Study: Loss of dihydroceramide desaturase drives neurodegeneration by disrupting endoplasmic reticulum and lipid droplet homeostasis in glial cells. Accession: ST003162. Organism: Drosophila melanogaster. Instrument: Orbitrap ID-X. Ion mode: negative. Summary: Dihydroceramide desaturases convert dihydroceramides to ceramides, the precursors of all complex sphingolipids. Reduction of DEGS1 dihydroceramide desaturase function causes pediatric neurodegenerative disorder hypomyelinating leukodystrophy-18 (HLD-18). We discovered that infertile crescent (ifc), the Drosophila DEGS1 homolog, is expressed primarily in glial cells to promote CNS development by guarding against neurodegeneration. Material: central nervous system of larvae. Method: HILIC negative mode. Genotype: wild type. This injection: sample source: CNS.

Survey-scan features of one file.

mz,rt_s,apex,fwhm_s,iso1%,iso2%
105.046,745,2.8e3,15,-,-
146.024,745,2.2e3,26,-,-
199.170,745,2.2e3,40,-,-
103.015,745,2.2e3,13,-,-
155.036,745,2.2e3,15,-,-
156.057,745,2.2e3,31,-,-
81.046,745,2.0e3,10,-,-
432.841,745,1.9e3,10,-,-
95.980,747,5.3e3,23,-,-
73.029,747,1.8e3,55,-,-
67.030,747,1.8e3,12,-,-
123.056,749,3.4e3,38,-,-
87.045,749,2.7e3,15,-,-
134.036,749,2.0e3,34,-,-
116.928,751,7.3e3,13,-,-
148.051,751,3.7e3,37,-,-
120.057,751,3.5e3,37,-,-
164.072,751,3.3e3,15,-,-
127.051,751,3.0e3,29,-,-
155.046,751,3.0e3,23,-,-
139.051,751,2.5e3,13,-,-
115.051,751,2.1e3,21,-,-
138.935,751,2.0e3,25,-,-
133.052,751,1.8e3,21,-,-
116.025,752,4.3e3,12,-,-
112.004,752,3.6e3,23,-,-
171.102,752,3.0e3,12,-,-
105.046,752,2.9e3,10,-,-
98.967,752,2.5e3,21,-,-
117.046,752,2.1e3,87,-,-
162.067,752,2.1e3,27,-,-
100.985,754,9.2e3,6,-,-
130.041,754,4.3e3,44,-,-
86.025,754,3.1e3,29,-,-
194.906,754,2.1e3,13,-,-
151.051,754,2.1e3,48,-,-
153.030,754,2.0e3,63,-,-
108.045,754,1.9e3,13,-,-
460.830,754,1.8e3,27,-,-
78.959,756,4.5e3,15,-,-
106.041,756,4.0e3,29,-,-
157.123,756,3.9e3,12,-,-
118.041,756,3.8e3,33,-,-
176.961,756,3.8e3,73,-,-
154.942,756,3.2e3,34,-,-
144.020,756,3.0e3,15,-,-
212.835,756,2.6e3,33,-,-
115.040,756,2.5e3,8,-,-
146.025,756,2.1e3,13,-,-
100.004,756,1.8e3,79,-,-
159.031,758,4.6e3,39,-,-
74.994,758,4.4e3,31,-,-
124.040,758,3.7e3,12,-,-
87.003,758,2.0e3,33,-,-
135.020,758,1.9e3,27,-,-
636.795,758,1.9e3,44,-,-
157.087,758,1.8e3,21,-,-
94.993,760,6.4e3,17,-,-
125.900,760,5.4e3,17,-,-
109.041,760,5.0e3,33,-,-
100.040,760,3.9e3,10,-,-
96.960,760,3.0e3,12,-,-
112.040,760,2.6e3,17,-,-
107.050,760,2.6e3,25,-,-
108.020,760,2.5e3,8,-,-
93.035,760,2.5e3,25,-,-
113.036,762,1.9e4,101,7,18
394.885,762,8.4e3,100,-,-
416.867,762,6.4e3,75,-,-
93.019,762,5.2e3,29,-,-
111.056,762,3.4e3,12,-,-
592.831,762,3.1e3,102,-,-
438.849,762,2.9e3,60,-,-
614.814,762,2.5e3,44,-,-
158.950,762,2.3e3,38,-,-
122.025,762,2.2e3,53,-,-
88.988,762,2.1e3,21,-,-
135.056,762,2.0e3,37,-,-
147.030,762,1.9e3,13,-,-
115.076,762,1.9e3,27,-,-
173.047,762,1.9e3,44,-,-
160.015,762,1.8e3,34,-,-
101.036,762,1.8e3,60,-,-
133.041,764,5.3e3,52,-,-
107.934,764,4.6e3,40,-,-
102.020,764,4.5e3,48,-,-
75.009,764,4.3e3,52,-,-
137.035,764,3.9e3,37,-,-
117.019,764,3.8e3,29,-,-
106.041,764,3.8e3,12,-,-
102.056,764,3.8e3,12,-,-
164.072,764,3.6e3,33,-,-
110.025,764,3.5e3,58,-,-
141.030,764,3.2e3,29,-,-
148.051,764,3.0e3,48,-,-
116.934,764,2.9e3,12,-,-
154.026,764,2.9e3,42,-,-
162.982,764,2.8e3,38,-,-
103.015,764,2.6e3,21,-,-
194.906,764,2.4e3,12,-,-
283.259,764,2.4e3,37,-,-
196.867,764,2.1e3,42,-,-
191.019,764,1.9e3,15,-,-
161.047,764,1.8e3,46,-,-
98.025,766,2.2e4,23,-,-
134.047,766,1.1e4,38,-,-
157.052,766,1.1e4,25,-,-
112.051,766,6.2e3,40,-,-
85.029,766,3.1e3,38,-,-
112.040,766,3.1e3,44,-,-
154.942,766,2.7e3,17,-,-
108.045,766,2.1e3,19,-,-
164.046,766,2.0e3,17,-,-
118.030,766,1.8e3,228,-,-
148.061,766,1.7e3,13,-,-
136.040,768,3.4e3,33,-,-
135.945,768,3.1e3,17,-,-
108.020,768,2.9e3,8,-,-
125.035,770,3.8e3,21,-,-
158.036,770,3.3e3,141,-,-
143.108,770,2.0e3,17,-,-
158.082,770,1.9e3,27,-,-
91.030,772,1.9e4,19,-,-
100.985,772,5.9e3,25,-,-
130.051,772,3.9e3,33,-,-
88.988,772,2.7e3,10,-,-
194.868,772,2.3e3,8,-,-
150.056,772,2.2e3,17,-,-
81.046,772,2.0e3,8,-,-
110.036,772,1.8e3,48,-,-
82.041,772,1.7e3,38,-,-
100.040,774,3.9e3,33,-,-
143.035,774,3.0e3,23,-,-
142.041,774,2.9e3,25,-,-
105.046,774,2.8e3,23,-,-
139.051,774,2.8e3,35,-,-
127.015,774,2.3e3,85,-,-
160.025,774,2.1e3,33,-,-
94.001,774,2.0e3,31,-,-
94.993,776,7.9e3,15,-,-
109.041,776,5.3e3,42,-,-
96.009,776,4.6e3,42,-,-
106.041,776,4.1e3,17,-,-
144.020,776,3.0e3,48,-,-
122.967,776,2.8e3,12,-,-
394.873,776,1.9e3,15,-,-
146.036,776,1.9e3,19,-,-
125.900,777,4.9e3,13,-,-
111.056,777,3.2e3,10,-,-
108.020,777,3.0e3,10,-,-
93.035,777,2.4e3,17,-,-
212.835,777,2.2e3,17,-,-
147.030,777,2.1e3,19,-,-
95.980,781,5.0e3,63,-,-
158.950,781,2.2e3,12,-,-
143.107,781,2.1e3,8,-,-
143.071,781,2.1e3,46,-,-
177.067,781,1.7e3,197,-,-
99.019,783,8.9e3,25,-,-
142.051,783,5.2e3,54,-,-
107.934,783,5.0e3,60,-,-
88.004,783,4.6e3,58,-,-
138.031,783,4.5e3,17,-,-
162.982,783,3.4e3,42,-,-
191.020,783,3.1e3,60,-,-
113.024,783,2.4e3,89,-,-
123.020,783,1.9e3,42,-,-
160.015,783,1.8e3,25,-,-
127.897,783,1.8e3,19,-,-
200.953,783,1.7e3,44,-,-
570.849,785,4.2e3,73,-,-
108.020,785,3.5e3,35,-,-
173.495,785,3.4e3,19,-,-
87.045,785,3.0e3,50,-,-
132.057,785,3.0e3,13,-,-
103.015,785,3.0e3,10,-,-
214.833,785,2.7e3,102,-,-
283.259,785,2.6e3,19,-,-
129.019,785,2.6e3,8,-,-
157.087,785,2.2e3,23,-,-
101.061,785,2.1e3,15,-,-
136.051,787,4.3e3,35,-,-
154.026,787,3.4e3,17,-,-
110.025,787,3.1e3,15,-,-
116.959,787,2.5e3,12,-,-
194.868,787,2.4e3,17,-,-
122.025,787,2.3e3,10,-,-
150.056,787,2.1e3,13,-,-
155.036,787,1.8e3,40,-,-
91.030,789,1.9e4,8,-,-
194.906,789,3.6e3,38,-,-
168.020,789,1.8e3,81,-,-
125.035,791,3.7e3,19,-,-
88.988,791,3.3e3,35,-,-
81.046,791,2.6e3,35,-,-
94.993,793,1.1e4,17,-,-
93.019,793,4.9e3,15,-,-
106.041,793,4.8e3,50,-,-
171.068,793,4.1e3,79,-,-
96.009,793,4.0e3,8,-,-
117.019,793,3.9e3,25,-,-
86.025,793,3.2e3,25,-,-
143.035,793,2.8e3,29,-,-
129.019,793,2.5e3,10,-,-
122.967,793,2.0e3,35,-,-
157.052,795,1.1e4,12,-,-
255.229,795,8.4e3,137,-,-
137.035,795,3.6e3,23,-,-
76.970,795,3.5e3,15,-,-
127.051,795,3.3e3,25,-,-
129.056,795,3.2e3,12,-,-
141.030,795,3.1e3,27,-,-
110.025,795,2.9e3,8,-,-
139.051,795,2.6e3,10,-,-
156.041,795,2.5e3,15,-,-
135.056,795,2.0e3,10,-,-
147.030,795,1.7e3,17,-,-
132.020,797,5.9e3,98,-,-
78.959,797,5.1e3,35,-,-
88.004,797,4.7e3,99,-,-
111.056,797,3.5e3,23,-,-
175.960,797,3.2e3,65,-,-
98.967,797,3.0e3,33,-,-
127.015,797,2.4e3,19,-,-
160.949,797,2.0e3,37,-,-
146.036,797,1.9e3,25,-,-
117.046,797,1.8e3,8,-,-
171.103,799,3.2e3,63,-,-
151.051,799,2.1e3,29,-,-
73.029,799,1.9e3,29,-,-
165.030,799,1.8e3,56,-,-
108.045,799,1.7e3,13,-,-
91.030,801,2.0e4,27,-,-
118.051,801,6.3e3,175,-,-
116.025,801,4.3e3,21,-,-
130.051,801,4.0e3,10,-,-
120.057,801,3.0e3,31,-,-
122.036,801,2.4e3,23,-,-
143.108,801,2.3e3,33,-,-
160.025,801,2.1e3,17,-,-
134.047,802,1.3e4,60,-,-
111.020,802,6.0e3,77,-,-
97.040,802,5.9e3,15,-,-
102.056,802,4.5e3,37,-,-
96.009,802,4.3e3,29,-,-
100.040,802,3.9e3,19,-,-
125.035,802,3.6e3,12,-,-
154.942,802,3.5e3,33,-,-
110.025,802,3.5e3,13,-,-
85.029,802,3.4e3,23,-,-
142.041,802,3.1e3,23,-,-
94.030,802,3.1e3,12,-,-
139.051,802,3.1e3,21,-,-
154.026,802,2.8e3,15,-,-
150.056,802,2.0e3,15,-,-
158.082,802,1.9e3,17,-,-
125.024,802,1.9e3,37,-,-
82.041,802,1.8e3,15,-,-
164.046,802,1.8e3,17,-,-
135.020,802,1.7e3,38,-,-
157.052,804,1.0e4,72,13,-
74.994,804,4.9e3,40,-,-
116.934,804,3.2e3,48,-,-
115.040,804,3.1e3,46,-,-
132.057,804,2.7e3,15,-,-
150.989,804,2.4e3,77,-,-
94.979,804,2.3e3,10,-,-
156.057,804,2.2e3,38,-,-
117.046,804,2.0e3,19,-,-
184.051,804,1.9e3,71,-,-
93.019,806,5.9e3,13,-,-
78.958,806,3.2e3,8,-,-
103.015,806,2.9e3,12,-,-
162.067,806,2.2e3,74,-,-
205.832,806,1.9e3,27,-,-
127.897,806,1.8e3,37,-,-
114.936,808,6.6e3,62,-,-
124.040,808,4.9e3,42,-,-
157.123,808,4.5e3,27,-,-
111.056,808,3.6e3,29,-,-
115.051,808,2.6e3,17,-,-
129.019,808,2.5e3,19,-,-
93.035,808,2.5e3,23,-,-
194.868,808,2.4e3,19,-,-
215.937,808,2.3e3,71,-,-
144.066,808,1.8e3,43,-,-
102.020,810,4.5e3,48,-,-
117.019,810,4.3e3,41,-,-
130.051,810,3.9e3,10,-,-
127.051,810,3.2e3,48,-,-
283.259,810,2.7e3,23,-,-
146.025,810,2.0e3,17,-,-
147.030,810,2.0e3,13,-,-
212.913,810,1.9e3,29,-,-
171.139,810,1.9e3,31,-,-
185.082,810,1.9e3,35,-,-
107.025,812,5.0e3,87,-,-
148.051,812,4.0e3,13,-,-
176.961,812,3.6e3,10,-,-
187.097,812,2.6e3,48,-,-
129.030,812,2.4e3,52,-,-
122.025,812,2.4e3,25,-,-
135.945,812,2.3e3,31,-,-
115.076,812,1.8e3,20,-,-
118.009,812,1.8e3,68,-,-
125.900,814,4.9e3,37,-,-
141.030,814,3.0e3,17,-,-
76.970,814,2.5e3,8,-,-
171.031,814,2.0e3,111,-,-
83.024,816,6.3e3,10,-,-
111.020,816,5.3e3,45,-,-
154.942,816,3.2e3,8,-,-
144.020,816,2.7e3,54,-,-
194.869,816,2.7e3,25,-,-
157.949,816,2.5e3,71,-,-
212.835,816,2.5e3,56,-,-
108.045,816,1.9e3,10,-,-
160.025,816,1.8e3,10,-,-
109.041,818,5.3e3,43,-,-
138.031,818,5.1e3,37,-,-
118.041,818,3.1e3,13,-,-
110.025,818,2.9e3,10,-,-
105.046,818,2.4e3,21,-,-
82.041,818,1.7e3,37,-,-
116.025,820,4.5e3,20,-,-
133.041,820,3.8e3,15,-,-
125.036,820,3.7e3,41,-,-
87.045,820,2.9e3,13,-,-
162.982,820,2.8e3,10,-,-
134.061,820,1.9e3,52,-,-
317.860,820,1.8e3,75,-,-
135.056,820,1.8e3,23,-,-
120.972,820,1.7e3,63,-,-
93.019,822,5.2e3,33,-,-
194.906,822,4.2e3,37,-,-
129.056,822,3.3e3,17,-,-
85.029,822,3.1e3,14,-,-
127.015,822,2.2e3,13,-,-
146.025,822,2.1e3,23,-,-
147.029,822,2.0e3,16,-,-
138.935,822,1.9e3,73,-,-
178.942,822,1.7e3,106,-,-
78.959,824,5.3e3,23,-,-
76.970,824,3.7e3,23,-,-
112.004,824,3.6e3,16,-,-
120.057,824,3.1e3,23,-,-
155.046,824,3.0e3,33,-,-
139.051,824,2.6e3,47,-,-
116.934,824,2.5e3,14,-,-
154.942,824,2.4e3,14,-,-
115.051,824,2.2e3,31,-,-
122.025,824,2.2e3,31,-,-
144.057,825,2.8e3,21,-,-
91.030,827,2.0e4,83,-,-
99.019,827,8.4e3,29,-,-
171.103,827,3.4e3,29,-,-
129.056,827,3.0e3,14,-,-
107.050,827,2.5e3,52,-,-
158.082,827,1.9e3,16,-,-
94.993,830,1.4e4,18,-,-
158.950,830,3.0e3,27,-,-
162.982,830,2.4e3,10,-,-
100.040,832,4.3e3,27,-,-
124.040,832,4.1e3,8,-,-
98.967,832,2.9e3,10,-,-
154.026,832,2.5e3,27,-,-
127.897,832,1.9e3,16,-,-
116.035,833,1.2e4,131,-,-
102.056,833,3.9e3,29,-,-
112.040,833,3.8e3,31,-,-
143.035,833,3.0e3,58,-,-
129.019,833,3.0e3,18,-,-
150.989,833,2.5e3,14,-,-
283.259,833,2.5e3,19,-,-
143.108,833,2.4e3,77,-,-
113.024,833,2.2e3,43,-,-
162.031,833,2.1e3,31,-,-
200.953,833,2.1e3,17,-,-
216.922,833,2.0e3,68,-,-
143.071,833,1.8e3,20,-,-
274.916,833,1.8e3,114,-,-
164.046,833,1.7e3,70,-,-
96.960,835,6.5e3,73,-,-
142.051,835,5.8e3,54,-,-
548.868,835,5.7e3,85,-,-
526.886,835,4.0e3,102,-,-
570.849,835,3.6e3,89,-,-
133.041,835,3.4e3,14,-,-
148.052,835,3.1e3,21,-,-
107.050,835,2.8e3,13,-,-
103.015,835,2.8e3,10,-,-
160.025,835,2.4e3,23,-,-
131.035,835,2.2e3,100,-,-
147.030,835,2.2e3,21,-,-
165.030,835,2.1e3,37,-,-
67.030,835,1.9e3,14,-,-
115.076,835,1.8e3,23,-,-
129.039,835,1.7e3,101,-,-
113.036,837,2.0e4,39,-,-
130.051,837,4.0e3,13,-,-
